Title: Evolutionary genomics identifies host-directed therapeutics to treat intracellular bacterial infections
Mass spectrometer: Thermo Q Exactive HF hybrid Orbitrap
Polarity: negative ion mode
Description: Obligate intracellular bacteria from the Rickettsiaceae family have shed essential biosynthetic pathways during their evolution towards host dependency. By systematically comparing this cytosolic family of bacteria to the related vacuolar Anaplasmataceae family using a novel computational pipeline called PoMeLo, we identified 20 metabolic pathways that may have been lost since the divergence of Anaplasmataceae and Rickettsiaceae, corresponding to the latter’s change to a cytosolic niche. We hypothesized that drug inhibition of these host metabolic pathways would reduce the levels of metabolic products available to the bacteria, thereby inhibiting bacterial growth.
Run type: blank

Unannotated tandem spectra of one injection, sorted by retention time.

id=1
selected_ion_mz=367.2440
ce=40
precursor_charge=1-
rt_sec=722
#m/z (Th)	Int.
58.8930	52
79.9362	55
232.1435	49
301.7909	100

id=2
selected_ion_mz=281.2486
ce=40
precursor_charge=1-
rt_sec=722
#m/z (Th)	Int.
281.2485	100
281.3212	1

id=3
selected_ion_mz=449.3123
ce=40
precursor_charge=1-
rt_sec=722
#m/z (Th)	Int.
61.7320	34
63.7883	29
64.4753	31
66.7447	38
74.7527	35
76.1529	34
87.8819	38
122.5171	42
227.7039	45
301.7865	100

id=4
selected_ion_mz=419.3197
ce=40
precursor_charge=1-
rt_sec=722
#m/z (Th)	Int.
59.0124	100
156.8959	17
232.7865	23
301.8004	37

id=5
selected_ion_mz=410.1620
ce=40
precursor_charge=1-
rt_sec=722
#m/z (Th)	Int.
61.9873	17
118.8510	5
183.0114	31
301.7970	7
325.1845	100
353.1747	5
410.1630	18

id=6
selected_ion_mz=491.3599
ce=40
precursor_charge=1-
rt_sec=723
#m/z (Th)	Int.
66.5228	13
71.2932	12
81.9168	15
101.5993	12
150.7282	13
153.7831	12
301.7876	100

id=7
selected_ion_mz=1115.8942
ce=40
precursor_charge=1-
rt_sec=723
#m/z (Th)	Int.
127.0603	3
301.7773	6
301.8113	3
745.2051	3
1025.8284	8
1055.8730	100

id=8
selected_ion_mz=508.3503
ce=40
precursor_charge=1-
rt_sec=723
#m/z (Th)	Int.
59.0126	23
61.9870	100
253.9162	16
301.7924	30

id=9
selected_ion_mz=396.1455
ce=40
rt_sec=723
#m/z (Th)	Int.
61.9874	16
86.0210	5
156.8405	4
183.0115	30
184.0192	5
301.7994	7
311.1687	100
314.6880	4
387.1599	4
396.1466	15

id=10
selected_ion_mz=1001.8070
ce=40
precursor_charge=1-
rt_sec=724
#m/z (Th)	Int.
87.9199	4
103.0567	3
191.7834	4
301.7921	7
327.8437	4
344.9067	4
687.4855	8
874.2928	4
941.7850	100

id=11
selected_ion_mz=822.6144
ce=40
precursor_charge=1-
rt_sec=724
#m/z (Th)	Int.
61.9871	100
74.9964	3
206.9050	4
301.7869	8
322.2884	4

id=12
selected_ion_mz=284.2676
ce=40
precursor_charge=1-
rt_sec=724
#m/z (Th)	Int.
64.0285	2
109.0599	3
284.2677	100

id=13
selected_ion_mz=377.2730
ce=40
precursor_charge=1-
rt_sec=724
#m/z (Th)	Int.
56.8969	12
61.9874	25
69.9884	14
86.0182	16
254.7876	14
301.7949	100

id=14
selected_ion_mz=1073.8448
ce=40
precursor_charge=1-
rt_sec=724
#m/z (Th)	Int.
110.9070	3
135.0178	3
301.8024	18
457.7460	4
759.5267	11
941.7888	24
997.7960	20
1013.5901	7
1013.8263	100

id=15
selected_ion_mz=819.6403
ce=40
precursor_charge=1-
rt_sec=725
#m/z (Th)	Int.
79.0626	17
204.0702	17
288.2097	17
301.7810	24
301.8169	20
385.1250	17
627.5184	100
759.6252	35

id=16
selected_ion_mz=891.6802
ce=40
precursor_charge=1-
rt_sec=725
#m/z (Th)	Int.
68.9947	30
127.9400	27
301.7677	39
301.8089	100
348.7396	27
699.5720	51
741.6088	57
804.4959	29
831.6506	42
836.8856	29

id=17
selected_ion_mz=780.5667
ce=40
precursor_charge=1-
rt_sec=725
#m/z (Th)	Int.
61.9871	100
291.0607	6
301.7950	10
601.3043	6

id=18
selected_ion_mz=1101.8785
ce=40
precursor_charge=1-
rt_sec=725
#m/z (Th)	Int.
86.1075	11
90.0113	11
111.9485	10
115.9203	14
238.7989	12
301.7793	13
301.8125	12
319.8192	11
477.2148	11
1055.8678	100

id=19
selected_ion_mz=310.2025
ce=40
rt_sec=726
#m/z (Th)	Int.
61.9874	8
83.0237	8
96.9590	27
98.0236	100
266.2129	22
292.1955	9
301.7881	14

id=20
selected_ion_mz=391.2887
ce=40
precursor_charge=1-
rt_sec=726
#m/z (Th)	Int.
59.0125	100

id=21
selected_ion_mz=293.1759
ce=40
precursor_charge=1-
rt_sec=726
#m/z (Th)	Int.
61.9871	3
71.0128	7
79.9564	9
96.9590	41
136.0884	14
177.0920	5
192.1149	16
193.1592	35
205.1233	7
220.1465	54
221.1543	100
236.1051	72
249.1863	11
293.1778	61

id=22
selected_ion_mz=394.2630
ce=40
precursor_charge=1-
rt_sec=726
#m/z (Th)	Int.
59.0128	33
61.9870	100
86.9973	9
92.0746	7
96.9594	17
181.8004	8
196.7825	9
301.7975	62
304.7195	9
309.1747	29
312.1737	10
325.7666	9
326.1858	9

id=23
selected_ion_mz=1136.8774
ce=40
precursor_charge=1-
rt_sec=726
#m/z (Th)	Int.
117.0344	44
248.7180	56
301.7983	69
474.2096	53
944.7873	100

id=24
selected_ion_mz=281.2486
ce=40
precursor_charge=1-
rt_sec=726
#m/z (Th)	Int.
124.1300	1
281.2486	100

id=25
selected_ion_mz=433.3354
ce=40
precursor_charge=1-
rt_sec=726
#m/z (Th)	Int.
51.4961	4
57.5538	4
59.0125	100
61.9873	7
78.2694	4
83.4721	4
317.5605	4

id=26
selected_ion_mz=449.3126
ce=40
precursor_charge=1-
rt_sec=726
#m/z (Th)	Int.
64.9023	54
219.1264	52
224.7555	57
301.7959	100
340.8120	55
399.7249	59
410.1377	56

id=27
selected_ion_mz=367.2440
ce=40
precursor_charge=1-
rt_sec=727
#m/z (Th)	Int.
61.9872	100
163.9966	73
177.0443	97
216.7488	89
267.3145	75
301.7879	91

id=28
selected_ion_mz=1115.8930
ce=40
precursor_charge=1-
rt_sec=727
#m/z (Th)	Int.
301.7838	2
801.5731	4
923.7687	2
1025.8153	6
1055.8732	100

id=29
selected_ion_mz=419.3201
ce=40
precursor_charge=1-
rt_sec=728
#m/z (Th)	Int.
59.0125	100
65.5486	20
69.6590	20
77.6347	18
81.8525	23
135.4894	20
163.5955	27
283.4235	20
301.7815	34

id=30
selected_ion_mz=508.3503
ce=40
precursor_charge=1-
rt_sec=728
#m/z (Th)	Int.
50.9495	18
59.0127	50
61.9871	100
155.8153	20
301.7874	38

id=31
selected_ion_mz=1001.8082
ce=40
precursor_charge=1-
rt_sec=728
#m/z (Th)	Int.
301.7876	12
327.8539	6
687.4890	10
730.1807	5
941.7873	100

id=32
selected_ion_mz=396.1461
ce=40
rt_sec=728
#m/z (Th)	Int.
61.9873	15
82.9892	4
88.9393	3
91.0886	3
107.9476	3
183.0115	28
249.0300	4
301.7900	5
311.1263	5
311.1684	100
396.1470	13

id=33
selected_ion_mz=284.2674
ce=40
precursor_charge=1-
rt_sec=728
#m/z (Th)	Int.
50.9330	2
52.0596	2
123.9189	2
263.1887	2
284.2678	100

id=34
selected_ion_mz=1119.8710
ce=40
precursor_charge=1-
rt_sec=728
#m/z (Th)	Int.
189.9578	21
301.7960	54
437.6720	20
941.7795	67
1059.8794	100

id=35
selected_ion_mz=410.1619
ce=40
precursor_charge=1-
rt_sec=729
#m/z (Th)	Int.
61.9872	12
82.0890	3
90.9070	3
183.0111	22
242.1394	3
301.8082	14
325.1847	100
410.1613	10

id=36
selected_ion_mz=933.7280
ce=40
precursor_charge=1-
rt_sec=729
#m/z (Th)	Int.
89.8833	13
115.1008	13
177.0539	12
267.9726	14
741.6068	100
873.7061	45

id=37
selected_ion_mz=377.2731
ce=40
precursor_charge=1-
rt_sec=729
#m/z (Th)	Int.
55.0391	15
197.1414	14
301.7882	100
309.1710	15

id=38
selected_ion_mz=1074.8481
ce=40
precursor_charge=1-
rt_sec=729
#m/z (Th)	Int.
102.9566	3
301.7831	4
454.3823	3
659.8433	3
760.5313	6
942.7863	10
998.8024	18
1014.8284	100
1016.8074	5

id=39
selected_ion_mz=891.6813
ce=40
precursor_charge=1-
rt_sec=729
#m/z (Th)	Int.
531.5157	32
699.5596	100
741.6098	58
831.6490	73

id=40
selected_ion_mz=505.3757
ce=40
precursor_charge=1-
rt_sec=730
#m/z (Th)	Int.
59.0125	100
301.7890	3
331.2682	4
390.9030	2
445.3527	5

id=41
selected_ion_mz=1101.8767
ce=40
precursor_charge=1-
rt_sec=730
#m/z (Th)	Int.
84.0091	7
301.7872	19
465.7556	7
1041.8589	15
1055.8763	100

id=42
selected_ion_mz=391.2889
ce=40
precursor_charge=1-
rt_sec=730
#m/z (Th)	Int.
59.0126	100

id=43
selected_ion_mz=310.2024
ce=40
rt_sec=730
#m/z (Th)	Int.
96.9591	15
98.0236	100
248.2002	7
266.2133	20

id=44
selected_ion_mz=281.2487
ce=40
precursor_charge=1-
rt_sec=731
#m/z (Th)	Int.
281.1510	1
281.2486	100
281.3239	1

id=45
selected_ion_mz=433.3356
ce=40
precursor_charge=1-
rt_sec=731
#m/z (Th)	Int.
59.0126	100
61.9874	3
96.9722	3
126.1265	3
301.7902	7
397.7279	4

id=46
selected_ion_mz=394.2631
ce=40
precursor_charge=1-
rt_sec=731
#m/z (Th)	Int.
59.0128	36
61.9591	13
61.9870	100
96.9593	22
264.1063	13
294.8716	13
301.7978	39
305.3328	13
309.1747	43
312.1712	25

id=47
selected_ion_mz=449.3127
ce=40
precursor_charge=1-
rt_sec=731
#m/z (Th)	Int.
68.0046	68
105.9978	65
108.9951	69
130.9640	65
204.0848	73
301.8116	100
359.3364	77

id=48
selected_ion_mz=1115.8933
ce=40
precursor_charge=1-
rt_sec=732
#m/z (Th)	Int.
801.5777	3
1025.8262	7
1055.8717	100

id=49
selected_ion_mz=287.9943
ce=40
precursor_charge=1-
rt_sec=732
#m/z (Th)	Int.
59.0125	100
115.9193	2
116.9271	3
158.9383	4
203.9733	6
227.9718	8

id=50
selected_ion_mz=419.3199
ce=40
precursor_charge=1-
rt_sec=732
#m/z (Th)	Int.
56.0686	22
59.0126	100
80.1159	21
271.9770	24
301.7848	40

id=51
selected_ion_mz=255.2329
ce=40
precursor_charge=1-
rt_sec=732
#m/z (Th)	Int.
63.8068	1
123.0780	1
255.2329	100

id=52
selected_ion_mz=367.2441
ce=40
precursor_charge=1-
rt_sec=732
#m/z (Th)	Int.
235.9280	61
301.7921	100

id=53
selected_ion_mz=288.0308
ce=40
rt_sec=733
#m/z (Th)	Int.
59.0126	100
116.9276	2
158.9387	4
203.9724	6
227.9729	5

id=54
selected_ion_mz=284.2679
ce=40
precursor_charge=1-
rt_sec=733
#m/z (Th)	Int.
61.9871	2
65.9429	2
77.9242	2
139.8999	2
152.1503	2
152.1652	2
152.9765	2
284.2675	100

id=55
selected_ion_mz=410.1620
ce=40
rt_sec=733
#m/z (Th)	Int.
50.9980	4
61.9872	14
71.9772	4
118.0523	4
183.0115	23
192.8231	4
260.2330	4
281.1443	4
292.9950	4
301.7772	18
301.8188	7
325.1843	100
410.1628	7

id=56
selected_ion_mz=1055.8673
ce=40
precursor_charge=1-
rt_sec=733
#m/z (Th)	Int.
160.1519	2
175.8941	2
178.0802	2
240.7996	2
301.7833	4
405.7361	2
801.5734	4
976.3351	2
1025.8210	7
1055.8719	100

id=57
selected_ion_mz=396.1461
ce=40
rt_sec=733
#m/z (Th)	Int.
61.9871	18
107.0123	4
183.0111	29
184.0185	5
192.9153	4
301.7728	4
301.8051	6
311.1682	100
331.7686	5
396.1463	10

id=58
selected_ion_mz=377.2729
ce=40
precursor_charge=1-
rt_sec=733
#m/z (Th)	Int.
79.9559	23
245.0852	24
301.7758	100
301.8169	50
371.7441	29

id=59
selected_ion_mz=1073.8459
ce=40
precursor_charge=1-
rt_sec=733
#m/z (Th)	Int.
115.9709	3
128.0889	3
245.7476	3
288.3414	3
301.8023	6
690.8347	3
759.5298	8
882.1702	3
941.7898	8
997.7887	22
1013.8244	100
1015.8085	4

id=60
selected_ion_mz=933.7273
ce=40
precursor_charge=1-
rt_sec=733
#m/z (Th)	Int.
86.0189	20
89.0294	16
301.7717	23
301.8062	22
741.6057	100
873.7065	46

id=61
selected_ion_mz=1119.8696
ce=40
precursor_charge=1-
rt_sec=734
#m/z (Th)	Int.
105.9335	11
151.8512	13
301.7780	16
381.6660	16
941.8094	13
1059.8730	100
1080.3285	14

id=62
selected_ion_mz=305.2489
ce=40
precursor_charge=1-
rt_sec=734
#m/z (Th)	Int.
60.0578	7
61.9871	8
79.9515	7
79.9556	30
151.8973	7
257.0326	7
301.7809	8
305.2492	100

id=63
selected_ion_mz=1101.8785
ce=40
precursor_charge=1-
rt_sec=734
#m/z (Th)	Int.
76.1008	4
118.9984	4
192.0842	5
301.8003	5
350.1583	4
400.7986	4
521.9645	6
531.2759	5
781.6531	5
964.5854	6
1025.8383	6
1041.8578	9
1055.8711	100
